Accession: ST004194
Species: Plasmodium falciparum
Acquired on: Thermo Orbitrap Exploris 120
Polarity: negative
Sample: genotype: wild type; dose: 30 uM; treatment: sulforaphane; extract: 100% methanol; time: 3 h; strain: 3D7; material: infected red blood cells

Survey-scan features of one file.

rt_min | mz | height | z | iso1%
3.27 | 208.061 | 7.1e5 | 1 | 12
3.27 | 448.307 | 2.2e5 | - | -
3.27 | 164.072 | 9.7e4 | - | -
3.27 | 302.270 | 7.3e4 | - | -
3.27 | 116.072 | 6.8e4 | - | -
3.29 | 224.093 | 2.6e5 | - | -
3.29 | 542.346 | 8.9e4 | - | -
3.29 | 371.066 | 6.6e4 | - | -
3.30 | 452.278 | 2.7e5 | - | -
3.30 | 406.184 | 2.5e5 | - | -
3.30 | 476.278 | 7.9e4 | - | -
3.30 | 255.242 | 7.6e4 | - | -
3.32 | 741.499 | 3.2e5 | 1 | 21
3.32 | 955.689 | 2.1e5 | 1 | 65
3.32 | 391.285 | 1.9e5 | - | -
3.32 | 155.108 | 1.4e5 | - | -
3.32 | 163.076 | 1.0e5 | - | -
3.32 | 79.276 | 8.7e4 | - | -
3.32 | 512.299 | 8.3e4 | - | -
3.32 | 275.165 | 7.7e4 | - | -
3.32 | 797.565 | 6.6e4 | - | -
3.33 | 137.027 | 1.6e5 | - | -
3.33 | 969.705 | 1.3e5 | 1 | 82
3.33 | 268.083 | 1.0e5 | - | -
3.35 | 255.114 | 3.1e5 | - | -
3.35 | 335.223 | 2.1e5 | - | -
3.35 | 331.130 | 1.1e5 | - | -
3.35 | 82.167 | 9.1e4 | - | -
3.35 | 590.295 | 8.8e4 | - | -
3.36 | 171.103 | 5.5e5 | - | -
3.36 | 648.336 | 3.0e5 | 1 | 37
3.36 | 75.278 | 1.9e5 | - | -
3.36 | 269.103 | 1.8e5 | - | -
3.36 | 81.059 | 1.6e5 | - | -
3.36 | 606.326 | 1.4e5 | - | -
3.36 | 771.568 | 1.3e5 | - | -
3.36 | 590.331 | 1.3e5 | - | -
3.36 | 185.118 | 1.1e5 | - | -
3.36 | 363.181 | 8.9e4 | - | -
3.38 | 238.072 | 6.9e5 | - | -
